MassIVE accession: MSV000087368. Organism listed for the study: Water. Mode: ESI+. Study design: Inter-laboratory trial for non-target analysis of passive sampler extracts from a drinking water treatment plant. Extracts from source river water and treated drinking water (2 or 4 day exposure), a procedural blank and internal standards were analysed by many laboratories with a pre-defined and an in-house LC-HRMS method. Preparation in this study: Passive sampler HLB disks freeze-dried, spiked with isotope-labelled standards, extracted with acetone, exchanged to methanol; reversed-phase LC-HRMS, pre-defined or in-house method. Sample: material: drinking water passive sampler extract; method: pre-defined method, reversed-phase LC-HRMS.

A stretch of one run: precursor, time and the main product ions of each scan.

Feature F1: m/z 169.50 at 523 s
98.9837 -> 100, 80.9736 -> 24,
98.9898 -> 13, 91.0528 -> 6,
91.0548 -> 6, 77.0384 -> 6,
128.0613 -> 4, 79.0550 -> 3,
62.9626 -> 3, 129.0691 -> 3,
79.0522 -> 2, 79.0568 -> 2,
65.0385 -> 2, 67.0536 -> 2,
93.0687 -> 2, 129.0714 -> 2,
141.0688 -> 2

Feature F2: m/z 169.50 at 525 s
98.9838 -> 100, 80.9736 -> 21,
98.9888 -> 13, 91.0529 -> 4,
77.0376 -> 3, 77.0394 -> 3,
79.0541 -> 2

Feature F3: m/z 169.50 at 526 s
98.9837 -> 100, 80.9736 -> 40,
77.0393 -> 10, 91.0539 -> 9,
79.0532 -> 8, 79.0550 -> 6,
67.0545 -> 5, 105.0705 -> 4,
143.0856 -> 4, 62.9618 -> 4,
62.9642 -> 4, 65.0393 -> 4,
115.0527 -> 4, 121.0649 -> 4,
128.0603 -> 4, 129.0715 -> 4,
141.0702 -> 4, 165.0704 -> 4,
81.0701 -> 3, 65.0410 -> 3,
69.0706 -> 3, 84.9579 -> 3,
84.9598 -> 3, 93.0560 -> 3,
100.9887 -> 3, 128.0649 -> 3,
135.0801 -> 3, 141.0726 -> 3,
152.0605 -> 3, 152.1096 -> 3,
157.0689 -> 3, 77.0438 -> 2,
79.0505 -> 2, 98.9584 -> 2,
103.0531 -> 2, 67.0519 -> 2

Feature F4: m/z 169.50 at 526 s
98.9836 -> 100, 80.9735 -> 25,
98.9887 -> 19, 91.0528 -> 10,
67.0535 -> 8, 79.0540 -> 7,
77.0375 -> 6, 80.9772 -> 5,
119.0845 -> 5, 141.0688 -> 4,
77.0393 -> 4, 115.0547 -> 4,
65.0376 -> 4, 117.0709 -> 4,
80.9790 -> 3, 128.0647 -> 3,
81.0700 -> 3, 91.0577 -> 3,
93.0569 -> 2, 62.9626 -> 2,
65.0401 -> 2, 72.0446 -> 2,
93.0687 -> 2, 95.0857 -> 2,
105.0693 -> 2, 117.0687 -> 2,
129.0690 -> 2

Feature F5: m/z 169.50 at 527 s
98.9838 -> 100, 80.9727 -> 24,
77.0394 -> 12, 91.0539 -> 11,
77.0376 -> 10, 67.0536 -> 8,
81.0692 -> 7, 65.0377 -> 7,
79.0532 -> 6, 67.0553 -> 5,
79.0568 -> 5, 95.0849 -> 5,
107.0482 -> 5, 128.0637 -> 5,
129.0703 -> 5, 143.0856 -> 5,
93.0688 -> 4, 105.0694 -> 4,
128.0603 -> 4, 131.0884 -> 4,
155.0866 -> 4, 162.0090 -> 4,
80.9792 -> 3, 70.0647 -> 3,
72.0430 -> 3, 97.9691 -> 3,
100.9887 -> 3, 103.0563 -> 3,
105.0318 -> 3, 105.0726 -> 3,
115.0538 -> 3, 116.0608 -> 3,
121.0638 -> 3, 127.0542 -> 3,
129.0669 -> 3, 141.0690 -> 3

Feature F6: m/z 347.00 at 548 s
98.9837 -> 100, 103.0748 -> 52,
103.0769 -> 46, 231.1373 -> 37,
145.1004 -> 32, 229.1219 -> 29,
187.1108 -> 27, 173.0946 -> 27,
175.0751 -> 27, 197.1323 -> 27,
227.1045 -> 27, 169.1024 -> 24,
197.0950 -> 24, 171.1187 -> 24,
147.0800 -> 24, 175.1129 -> 24,
185.1326 -> 24, 191.1044 -> 24,
195.1145 -> 24, 159.1165 -> 22,
187.1164 -> 22, 157.0995 -> 22,
157.1046 -> 21, 173.0973 -> 21,
133.0996 -> 21, 149.0978 -> 21,
183.1152 -> 21, 195.1173 -> 21,
207.1008 -> 21, 227.1398 -> 21,
341.0929 -> 21, 215.1050 -> 19,
145.1029 -> 19, 187.1136 -> 19,
143.0843 -> 19, 171.1161 -> 19

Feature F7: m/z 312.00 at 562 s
98.9837 -> 100, 215.0244 -> 16,
153.0688 -> 13, 157.1021 -> 13,
145.1005 -> 12, 147.0813 -> 9,
143.0843 -> 9, 171.1162 -> 8,
173.0947 -> 8, 199.1131 -> 8,
203.1055 -> 8, 251.0478 -> 8,
152.0605 -> 7, 153.0713 -> 7,
153.0726 -> 7, 119.0868 -> 7,
187.1109 -> 7, 233.0402 -> 7,
241.1221 -> 7, 152.0643 -> 6,
181.1007 -> 6, 145.0649 -> 6,
159.1153 -> 6, 169.1025 -> 6,
173.1310 -> 6, 175.1130 -> 6,
193.1001 -> 6, 215.1096 -> 6,
223.1133 -> 6, 149.0942 -> 5,
159.0805 -> 5, 149.0979 -> 5,
171.1202 -> 5, 195.1174 -> 5,
119.0835 -> 5, 135.0777 -> 5

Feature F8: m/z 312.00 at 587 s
98.9838 -> 100, 215.0246 -> 11,
145.0994 -> 11, 145.1019 -> 9,
153.0690 -> 9, 143.0857 -> 7,
202.1239 -> 7, 173.0963 -> 7,
185.1329 -> 6, 119.0847 -> 6,
171.1177 -> 5, 153.0715 -> 5,
202.1210 -> 5, 169.1001 -> 5,
175.1118 -> 5, 133.1022 -> 5,
152.0632 -> 5, 147.0790 -> 5,
215.0306 -> 4, 81.0692 -> 4,
171.1137 -> 4, 135.0802 -> 4,
93.0689 -> 4, 157.1010 -> 4,
298.1093 -> 4, 152.0607 -> 4,
131.0873 -> 4, 149.0943 -> 4,
171.0816 -> 4, 107.0842 -> 4,
107.0874 -> 4, 159.1167 -> 4,
173.0936 -> 4, 161.0948 -> 4,
79.0542 -> 4, 159.0794 -> 4

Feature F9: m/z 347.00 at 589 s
98.9838 -> 100, 103.0749 -> 31,
157.0996 -> 28, 159.0819 -> 26,
159.1154 -> 24, 298.1074 -> 23,
145.1018 -> 22, 202.1223 -> 19,
133.1021 -> 19, 202.1179 -> 17,
145.0993 -> 17, 298.1126 -> 17,
171.1176 -> 17, 173.0934 -> 17,
171.1202 -> 17, 161.0947 -> 17,
107.0841 -> 16, 133.0997 -> 15,
135.0813 -> 15, 177.0928 -> 15,
147.0813 -> 15, 149.0942 -> 15,
215.1427 -> 14, 160.1145 -> 14,
185.0967 -> 14, 199.1131 -> 14,
211.1101 -> 14, 225.1253 -> 14,
201.0907 -> 14, 227.1047 -> 14,
255.1372 -> 14, 199.1102 -> 12,
257.1541 -> 12, 227.1462 -> 12,
105.0694 -> 12, 123.0796 -> 12

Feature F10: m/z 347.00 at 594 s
98.9838 -> 100, 103.0739 -> 34,
145.1018 -> 23, 87.0436 -> 17,
171.1149 -> 17, 157.0997 -> 15,
199.1146 -> 15, 133.0998 -> 15,
133.1021 -> 15, 175.1118 -> 15,
177.0915 -> 15, 341.0933 -> 14,
341.1008 -> 14, 243.1420 -> 14,
149.0606 -> 14, 135.0801 -> 14,
149.0955 -> 14, 161.0947 -> 14,
161.0960 -> 14, 161.0973 -> 14,
189.0899 -> 14, 229.0403 -> 14,
215.1068 -> 12, 213.1269 -> 12,
143.0869 -> 12, 131.0849 -> 12,
159.0806 -> 12, 185.0981 -> 12,
187.1152 -> 12, 157.1048 -> 11,
199.1103 -> 11, 159.0780 -> 11,
119.0847 -> 11, 143.0844 -> 11,
147.0789 -> 11, 163.0733 -> 11

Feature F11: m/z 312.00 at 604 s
98.9837 -> 100, 152.1057 -> 23,
152.1095 -> 11, 152.0617 -> 9,
159.0805 -> 8, 215.0272 -> 7,
173.0960 -> 7, 153.0687 -> 7,
145.1004 -> 7, 145.1017 -> 7,
157.1008 -> 7, 119.0868 -> 7,
135.0812 -> 6, 159.1152 -> 5,
131.0836 -> 5, 159.1178 -> 5,
143.0867 -> 5, 157.1033 -> 5,
135.0835 -> 5, 107.0851 -> 5,
137.0953 -> 5, 163.0757 -> 5,
171.1187 -> 5, 197.1323 -> 5,
99.0436 -> 5, 149.0953 -> 4,
215.0242 -> 4, 133.1008 -> 4,
179.1190 -> 4, 123.0818 -> 4,
147.1159 -> 4, 151.0730 -> 4,
153.0713 -> 4, 161.0972 -> 4,
171.1161 -> 4, 175.0724 -> 4

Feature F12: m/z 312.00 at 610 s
98.9837 -> 100, 145.1016 -> 9,
187.1108 -> 8, 157.1020 -> 7,
159.1190 -> 7, 133.1007 -> 7,
159.1152 -> 7, 215.0257 -> 6,
171.1160 -> 6, 152.0629 -> 6,
175.1129 -> 6, 159.0804 -> 6,
131.0847 -> 6, 147.0799 -> 6,
152.1057 -> 6, 215.0227 -> 6,
157.0994 -> 6, 189.0911 -> 5,
215.0302 -> 5, 153.0674 -> 5,
153.0699 -> 5, 161.0945 -> 5,
69.0689 -> 5, 135.0788 -> 5,
135.0823 -> 5, 143.0842 -> 5,
143.0854 -> 5, 152.0604 -> 5,
169.1011 -> 5, 173.0946 -> 5,
173.0959 -> 5, 185.1326 -> 5,
197.0979 -> 5, 231.1373 -> 5,
161.0984 -> 4, 183.1165 -> 4
